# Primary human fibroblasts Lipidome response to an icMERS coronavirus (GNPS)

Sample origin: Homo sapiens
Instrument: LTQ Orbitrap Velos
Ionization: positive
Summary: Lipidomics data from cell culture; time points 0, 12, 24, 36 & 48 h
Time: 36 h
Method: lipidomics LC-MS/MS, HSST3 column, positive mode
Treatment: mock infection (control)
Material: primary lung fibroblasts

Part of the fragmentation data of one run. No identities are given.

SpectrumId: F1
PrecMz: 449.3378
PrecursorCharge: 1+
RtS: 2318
mzs: [123.1438, 140.1515, 169.1808, 239.2751, 253.3137, 263.2813, 265.2329, 273.2402, 277.3133, 279.2853, 301.0745, 319.3688, 323.3241, 329.1642, 335.3842, 337.3813, 361.4001, 365.2772, 371.2804, 375.3632, 389.4468, 391.4608, 393.3228, 405.4097, 419.4603, 421.4992, 431.4364, 432.4414, 433.2915]
intensities: [5, 3, 3, 4, 2, 3, 3, 2, 2, 2, 2, 4, 3, 2, 3, 2, 8, 3, 2, 3, 8, 9, 12, 6, 11, 4, 100, 12, 7]

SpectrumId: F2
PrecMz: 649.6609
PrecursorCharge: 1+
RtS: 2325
mzs: [312.3588, 338.3521, 589.6070, 593.4249, 631.4886, 632.5400]
intensities: [100, 7, 5, 4, 11, 5]

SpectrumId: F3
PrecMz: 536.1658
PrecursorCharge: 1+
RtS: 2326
mzs: [147.0652, 149.0447, 167.0552, 221.0838, 223.0632, 225.0426, 239.0943, 281.0509, 299.0614, 326.9650, 341.0172, 344.9758, 355.0697, 359.0282, 415.0360, 503.1068]
intensities: [3, 52, 14, 10, 10, 3, 6, 58, 100, 5, 8, 21, 3, 16, 45, 3]

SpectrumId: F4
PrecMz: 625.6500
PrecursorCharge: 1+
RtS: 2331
mzs: [295.2663, 312.3885, 313.3901, 314.3859, 315.2376, 341.3704, 567.6229, 569.4422, 607.5038, 608.4700]
intensities: [3, 50, 100, 50, 2, 2, 3, 3, 9, 3]

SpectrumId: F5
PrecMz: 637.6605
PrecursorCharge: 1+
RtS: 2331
mzs: [137.0265, 145.0480, 163.0753, 184.0733, 312.3195, 337.0212, 374.1635, 393.0858, 419.1037, 430.2269, 469.1115, 513.4460, 525.1796, 581.2413]
intensities: [2, 2, 2, 5, 2, 4, 2, 16, 2, 3, 3, 4, 33, 100]

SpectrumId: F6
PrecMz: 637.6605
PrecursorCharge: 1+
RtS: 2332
mzs: [312.3727, 326.3799, 327.1788, 525.3230, 579.4990, 581.3959, 582.3539, 619.6329, 620.6022, 629.4450]
intensities: [21, 100, 2, 2, 2, 51, 9, 9, 5, 3]

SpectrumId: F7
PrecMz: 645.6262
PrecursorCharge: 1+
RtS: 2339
mzs: [334.3157, 335.0992, 533.4944, 542.5458, 585.6132, 587.5757, 589.5869, 598.6306, 610.5043, 627.5707, 628.6705, 630.6247]
intensities: [100, 6, 16, 3, 4, 5, 3, 6, 2, 10, 12, 2]

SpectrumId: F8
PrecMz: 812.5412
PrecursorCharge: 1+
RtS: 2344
mzs: [184.1453, 207.9426, 227.1045, 461.3926, 500.3113, 528.3788, 546.4604, 605.6833, 606.6517, 627.7017, 628.4133, 645.5779, 654.7383, 662.5742, 700.6926, 714.7161, 723.7546, 724.9106, 725.7219, 727.7281, 750.7667, 752.6626, 753.5558, 768.6758, 778.6754, 794.6029, 795.6133]
intensities: [4, 42, 2, 2, 2, 3, 2, 43, 2, 100, 2, 4, 2, 2, 17, 24, 3, 2, 47, 3, 2, 6, 10, 2, 4, 15, 4]

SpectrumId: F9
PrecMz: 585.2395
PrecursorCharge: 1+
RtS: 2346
mzs: [211.1553, 340.0410, 358.3424, 566.4308, 568.1374]
intensities: [17, 14, 2, 6, 100]

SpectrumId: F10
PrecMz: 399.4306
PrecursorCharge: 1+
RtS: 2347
mzs: [129.0071, 199.1571, 231.2129, 255.1884, 259.2585, 267.1981, 269.3085, 273.2686, 283.2823, 299.2095, 300.1124, 311.3460, 315.2028, 321.3709, 323.2315, 325.3862, 339.3712, 341.2718, 343.3774, 353.4165, 354.3625, 355.3098, 363.3531, 371.3029, 381.3056, 382.3888]
intensities: [10, 8, 23, 81, 2, 4, 3, 28, 2, 100, 6, 8, 2, 3, 2, 5, 10, 4, 4, 9, 3, 3, 5, 3, 43, 9]

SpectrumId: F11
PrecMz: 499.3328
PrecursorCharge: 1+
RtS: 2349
mzs: [387.2079, 443.2702, 499.3329]
intensities: [18, 100, 12]

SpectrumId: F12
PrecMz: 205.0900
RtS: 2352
mzs: [94.9746, 96.9526, 99.0694, 107.1301, 123.9507, 135.0790, 145.1779, 147.0682, 149.1759, 150.8896, 159.1086, 163.0596, 164.0784, 166.2029, 177.0902, 187.1891, 188.0403, 200.9362]
intensities: [9, 5, 7, 6, 3, 31, 40, 21, 100, 6, 9, 29, 18, 3, 7, 73, 21, 13]

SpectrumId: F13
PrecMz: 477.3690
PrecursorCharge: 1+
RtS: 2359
mzs: [123.1298, 137.1382, 151.1276, 165.1415, 205.1684, 209.1435, 211.1261, 220.1553, 221.0888, 238.1975, 239.1479, 255.0726, 291.3158, 298.7909, 332.9830, 351.4131, 361.3324, 365.3786, 370.1879, 371.1872, 377.3979, 393.3791, 401.2240, 403.3578, 417.4364, 419.3155, 420.3297, 421.4466, 431.4452, 433.3824, 434.5316, 441.4861, 444.2489, 458.5265, 459.4701, 460.2652]
intensities: [2, 3, 3, 2, 3, 7, 3, 5, 6, 7, 7, 2, 3, 2, 2, 2, 3, 3, 4, 3, 4, 3, 4, 7, 11, 12, 6, 13, 7, 3, 3, 5, 5, 6, 100, 56]

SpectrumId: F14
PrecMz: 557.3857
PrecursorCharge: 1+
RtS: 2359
mzs: [95.0860, 106.8805, 109.1016, 123.0414, 123.0802, 135.1156, 137.0970, 243.1587, 244.1624, 295.1446, 307.1055, 340.3568, 341.3600, 358.3671, 363.1671, 389.1875, 445.2485, 501.3111]
intensities: [2, 2, 3, 2, 3, 3, 3, 68, 10, 5, 2, 100, 26, 6, 4, 7, 23, 7]

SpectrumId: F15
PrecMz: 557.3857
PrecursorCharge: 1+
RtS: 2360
mzs: [243.2512, 244.2654, 269.2144, 295.2618, 309.2485, 311.2344, 341.4201, 353.2163, 369.3097, 371.3283, 372.3600, 409.3896, 417.7826, 425.4250, 427.3763, 438.9367, 469.5070, 472.4516, 475.5565, 481.5497, 482.9982, 497.4238, 499.4165, 500.5136, 501.3987, 511.5594, 513.4458, 515.4153, 522.3537, 523.4489, 525.2272, 538.6502, 539.5020, 540.5084, 548.3640, 549.1516]
intensities: [14, 6, 5, 7, 8, 5, 16, 8, 7, 8, 8, 5, 5, 6, 7, 6, 8, 8, 5, 7, 10, 13, 12, 12, 100, 6, 5, 6, 6, 5, 5, 33, 90, 48, 4, 18]

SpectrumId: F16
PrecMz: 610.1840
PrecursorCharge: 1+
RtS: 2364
mzs: [149.0449, 167.0554, 221.0842, 225.0428, 239.0948, 266.9987, 281.0512, 285.0097, 299.0617, 344.9762, 355.0699, 373.0805, 400.9846, 415.0366, 418.9956, 489.0556]
intensities: [17, 5, 24, 3, 16, 4, 11, 27, 21, 5, 100, 2, 11, 10, 7, 2]

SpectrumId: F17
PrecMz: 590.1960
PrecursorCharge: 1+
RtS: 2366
mzs: [95.0868, 121.0645, 130.9491, 133.0859, 144.9465, 149.8690, 165.0905, 193.0213, 209.1184, 222.9826, 241.8411, 247.2052, 291.2326, 317.6684, 324.3262, 331.2090, 348.0315, 354.1048, 451.4078, 590.1946]
intensities: [4, 6, 4, 26, 4, 5, 13, 4, 5, 4, 4, 11, 21, 4, 17, 5, 4, 5, 4, 100]

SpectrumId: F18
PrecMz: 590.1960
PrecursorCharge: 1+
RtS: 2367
mzs: [250.2449, 251.2985, 263.1982, 291.2302, 376.6905, 378.3128, 418.3601, 449.4639, 459.5190, 472.3820, 476.4550, 485.4802, 502.3724, 504.4401, 505.3624, 513.4386, 515.5558, 527.4529, 528.6235, 529.6980, 530.5969, 531.5952, 532.5479, 534.6675, 543.6714, 544.5898, 546.0402, 546.7643, 554.0184, 554.7313, 557.3846, 558.3503, 571.6444, 572.5549, 573.4580, 581.9768]
intensities: [3, 3, 3, 2, 2, 2, 3, 3, 2, 2, 3, 2, 4, 3, 6, 3, 3, 3, 3, 5, 8, 6, 5, 2, 2, 2, 5, 3, 5, 6, 7, 3, 18, 52, 100, 3]

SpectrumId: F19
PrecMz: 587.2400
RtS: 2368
mzs: [211.1324, 213.2637, 340.0731, 341.1077, 342.0706, 527.4271, 568.6952, 570.0887, 570.8170]
intensities: [11, 2, 2, 3, 9, 3, 9, 100, 3]

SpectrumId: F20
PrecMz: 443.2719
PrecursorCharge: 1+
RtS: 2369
mzs: [221.0589, 317.3190, 331.1139, 359.3737, 369.1965, 383.3905, 385.3399, 387.2279, 388.2987, 425.4018, 426.4387]
intensities: [2, 2, 2, 2, 2, 2, 3, 100, 6, 10, 3]

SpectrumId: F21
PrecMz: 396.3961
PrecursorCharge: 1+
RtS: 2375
mzs: [130.1243, 206.0897, 209.2218, 220.2672, 239.3000, 245.1670, 254.3093, 270.3218, 283.3226, 284.3281, 295.2431, 308.2966, 321.2289, 322.3772, 323.3088, 324.3948, 326.3302, 327.3138, 336.4112, 338.3247, 339.2470, 340.4080, 341.2903, 361.2090, 365.3461, 378.4217, 379.4196]
intensities: [4, 3, 2, 3, 2, 2, 2, 3, 3, 5, 2, 4, 2, 4, 4, 4, 2, 3, 13, 3, 2, 12, 4, 5, 3, 100, 27]

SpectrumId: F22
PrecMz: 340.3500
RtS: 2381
mzs: [227.2647, 241.2360, 255.2981, 269.3089, 270.3044, 284.3334, 296.3342, 298.3723, 304.3043, 305.3137, 322.3450, 323.3477]
intensities: [2, 3, 3, 2, 4, 3, 3, 2, 10, 45, 20, 100]

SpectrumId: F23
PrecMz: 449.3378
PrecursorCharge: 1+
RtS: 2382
mzs: [109.1199, 165.1100, 183.1897, 193.2040, 231.2281, 235.2899, 281.3252, 309.3253, 347.3980, 349.3776, 361.3746, 365.3128, 375.3153, 389.4070, 391.3954, 393.3792, 413.4755, 417.4452, 419.4715, 421.4089, 431.4224, 432.4485, 433.3094, 443.2369]
intensities: [2, 10, 5, 3, 2, 2, 3, 2, 4, 3, 4, 4, 3, 7, 3, 11, 14, 3, 8, 3, 100, 15, 8, 2]

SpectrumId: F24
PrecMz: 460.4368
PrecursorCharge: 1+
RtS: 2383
mzs: [99.1083, 109.0874, 113.0887, 121.1109, 123.1384, 125.1423, 127.0527, 131.0551, 139.1542, 151.1843, 191.2386, 197.1533, 211.1660, 273.2112, 294.3237, 324.2229, 333.1537, 339.3627, 341.3401, 343.7567, 347.3191, 375.1771, 376.4594, 377.4620, 383.3394, 387.3087, 400.3872, 401.4738, 402.3837, 403.2941, 404.3683, 415.3605, 416.6941, 428.3940, 442.3835, 443.3611]
intensities: [5, 5, 21, 3, 5, 3, 5, 100, 3, 3, 4, 5, 3, 3, 3, 3, 3, 6, 4, 3, 4, 4, 4, 8, 6, 4, 9, 3, 3, 7, 22, 7, 2, 3, 48, 34]

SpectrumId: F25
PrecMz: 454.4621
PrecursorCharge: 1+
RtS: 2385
mzs: [170.0851, 237.2130, 239.2172, 268.3284, 297.2515, 300.3650, 305.1280, 313.3584, 328.3022, 333.1730, 337.0709, 340.3491, 341.3839, 353.3448, 366.3130, 367.3369, 378.3312, 380.4340, 381.3820, 391.4643, 394.3853, 395.4198, 396.4009, 397.1869, 398.4208, 399.3809, 407.3347, 408.4717, 409.4373, 413.2493, 418.2938, 419.4127, 422.4872, 436.4049, 437.3784, 438.2719]
intensities: [3, 3, 5, 10, 3, 5, 3, 3, 3, 4, 4, 7, 4, 4, 6, 3, 3, 3, 4, 3, 21, 5, 7, 3, 7, 7, 4, 4, 4, 3, 4, 4, 5, 76, 100, 4]

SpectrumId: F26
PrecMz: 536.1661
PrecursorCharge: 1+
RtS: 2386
mzs: [147.0653, 149.0448, 167.0554, 221.0840, 223.0634, 225.0426, 226.1800, 239.0946, 281.0510, 299.0617, 326.9653, 341.0177, 344.9761, 355.0698, 359.0284, 415.0363, 503.1078]
intensities: [2, 52, 16, 11, 10, 3, 8, 6, 59, 100, 5, 8, 20, 2, 15, 48, 3]

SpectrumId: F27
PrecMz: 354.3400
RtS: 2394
mzs: [109.1501, 125.1524, 126.1272, 137.0986, 171.2189, 177.1877, 179.1737, 207.2105, 211.2021, 223.2624, 225.1314, 238.2227, 239.2076, 267.0417, 267.8669, 269.2888, 278.3226, 291.3044, 294.2275, 295.3310, 304.3788, 313.2623, 319.3499, 321.3647, 335.6817, 337.4149, 338.9652]
intensities: [3, 5, 2, 3, 3, 3, 3, 3, 3, 2, 3, 2, 2, 100, 2, 6, 3, 4, 6, 7, 6, 2, 24, 54, 6, 85, 9]

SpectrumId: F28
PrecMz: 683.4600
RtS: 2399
mzs: [264.3195, 265.3170, 283.3276, 295.1528, 301.1554, 341.1011, 355.0741, 385.3829, 399.3463, 400.3498, 429.1052, 445.2292, 502.7092, 503.7423, 505.5996, 520.6255, 535.5139, 542.5238, 551.5674, 552.7952, 555.4968, 563.6020, 589.6666, 607.6033, 609.5099, 623.0772, 623.6946, 624.5963, 625.5811, 647.6945, 648.5497, 651.6655, 664.7256, 665.5746, 666.4111, 674.7135]
intensities: [25, 11, 7, 8, 10, 18, 12, 8, 8, 7, 68, 7, 53, 17, 10, 11, 11, 7, 9, 63, 7, 7, 7, 15, 8, 22, 23, 78, 17, 13, 13, 16, 22, 68, 100, 7]

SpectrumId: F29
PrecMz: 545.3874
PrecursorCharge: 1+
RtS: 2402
mzs: [263.1971, 323.2359, 339.1716, 355.3093, 357.2402, 377.2796, 383.1456, 387.3915, 391.3751, 401.2428, 403.4298, 413.2368, 415.3115, 419.5146, 433.2570, 457.3181, 460.5501, 469.1073, 471.3993, 473.4008, 482.4620, 485.3008, 487.4444, 488.3459, 489.4081, 499.4748, 500.3680, 501.4651, 509.5197, 510.5216, 513.4083, 515.5978, 517.6616, 526.5153, 527.4765, 528.3530]
intensities: [2, 2, 4, 4, 3, 3, 4, 3, 3, 4, 3, 3, 4, 3, 3, 6, 4, 3, 15, 5, 3, 10, 7, 8, 36, 7, 16, 5, 9, 5, 4, 4, 5, 17, 100, 17]

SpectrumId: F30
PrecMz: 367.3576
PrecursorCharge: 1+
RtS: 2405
mzs: [125.1478, 137.1589, 139.1192, 165.1422, 167.1265, 171.1932, 177.1435, 181.1235, 191.1855, 199.2088, 213.2248, 223.2057, 227.2372, 233.2511, 235.2129, 237.2295, 241.1884, 251.2413, 255.2156, 265.3191, 267.1178, 269.2186, 279.2404, 293.2162, 297.3581, 307.2805, 309.3721, 311.2946, 321.3256, 325.3990, 331.3789, 335.3364, 339.3670, 349.3622, 350.4003, 367.3521]
intensities: [4, 3, 4, 2, 3, 5, 3, 2, 3, 5, 3, 3, 10, 3, 2, 3, 9, 3, 12, 5, 3, 14, 4, 4, 13, 7, 7, 6, 4, 6, 11, 6, 15, 100, 8, 52]

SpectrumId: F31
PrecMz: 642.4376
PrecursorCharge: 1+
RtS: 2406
mzs: [413.4773, 501.4225, 519.3943, 557.2532, 607.4589, 624.5253, 625.4973]
intensities: [2, 11, 28, 2, 3, 8, 100]

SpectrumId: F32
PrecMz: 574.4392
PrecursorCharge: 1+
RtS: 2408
mzs: [137.1351, 308.2734, 311.1627, 319.3145, 323.3329, 337.3218, 349.2667, 419.4916, 429.4668, 443.4576, 444.3718, 461.2649, 462.4733, 473.5782, 476.3647, 477.5308, 485.3536, 487.3692, 489.3053, 499.4742, 501.5015, 511.4571, 513.7593, 514.4903, 515.3467, 516.4594, 528.2010, 529.4333, 530.5375, 537.6170, 539.4509, 542.6762, 555.7109, 556.5326, 557.4137, 565.7892]
intensities: [6, 17, 6, 12, 7, 9, 9, 13, 5, 9, 8, 28, 24, 6, 7, 7, 11, 36, 15, 5, 8, 10, 7, 12, 11, 9, 10, 6, 12, 14, 20, 12, 40, 100, 59, 11]

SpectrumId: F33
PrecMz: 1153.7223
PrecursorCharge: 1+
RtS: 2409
mzs: [476.9828, 485.5305, 504.6525, 519.5101, 520.6619, 587.5751, 589.7504, 597.2737, 679.3451, 682.6595, 745.5966, 759.8049, 805.2657, 821.9985, 841.5547, 845.1005, 846.9225, 886.1971, 889.8978, 893.8796, 926.0200, 926.7571, 935.7432, 1008.1556, 1020.2412, 1024.3885, 1035.2981, 1037.8044, 1075.7925, 1078.3285, 1095.6735, 1110.3042, 1116.1359, 1134.9670, 1136.0587, 1136.8080]
intensities: [29, 21, 38, 21, 49, 27, 39, 31, 28, 54, 27, 32, 41, 36, 94, 31, 99, 49, 21, 59, 46, 52, 41, 20, 37, 20, 53, 24, 30, 38, 23, 86, 49, 36, 100, 95]

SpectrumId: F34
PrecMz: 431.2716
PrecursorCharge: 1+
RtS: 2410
mzs: [98.9843, 149.0450, 208.9529, 210.9499, 311.2947, 319.1456, 320.9205, 343.0161, 361.0259, 374.3634, 375.2080, 413.0770, 413.3416, 431.2708]
intensities: [79, 2, 21, 10, 3, 21, 2, 5, 9, 4, 100, 3, 2, 8]

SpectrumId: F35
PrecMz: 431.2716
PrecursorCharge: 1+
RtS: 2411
mzs: [208.9829, 318.9497, 320.9559, 343.0540, 375.2576, 376.0111, 413.3280]
intensities: [2, 7, 15, 5, 100, 2, 9]

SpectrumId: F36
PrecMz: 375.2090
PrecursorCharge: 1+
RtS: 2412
mzs: [263.1364, 319.1896, 320.0568, 357.4083, 358.2504, 359.2350]
intensities: [3, 100, 3, 11, 3, 3]

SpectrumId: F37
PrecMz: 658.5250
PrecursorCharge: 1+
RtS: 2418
mzs: [138.0586, 363.3112, 459.3516, 475.4514, 476.3763, 546.4703, 547.2473, 600.5344, 630.6121, 640.5796, 641.5318]
intensities: [4, 2, 5, 48, 2, 100, 5, 5, 12, 7, 5]

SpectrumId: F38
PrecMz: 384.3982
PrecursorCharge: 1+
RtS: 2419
mzs: [90.0550, 323.3305, 338.3761, 366.3718]
intensities: [4, 100, 2, 12]

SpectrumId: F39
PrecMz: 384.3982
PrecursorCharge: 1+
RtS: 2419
mzs: [323.3286, 324.2362, 325.2274, 328.3404, 338.3785, 342.3392, 366.3533, 367.3239, 384.4005]
intensities: [100, 5, 4, 3, 3, 5, 41, 31, 32]

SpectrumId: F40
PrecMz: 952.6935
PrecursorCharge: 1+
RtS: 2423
mzs: [227.1528, 227.9699, 255.1968, 487.4023, 515.4828, 935.1366, 935.8057]
intensities: [65, 3, 100, 3, 4, 8, 19]
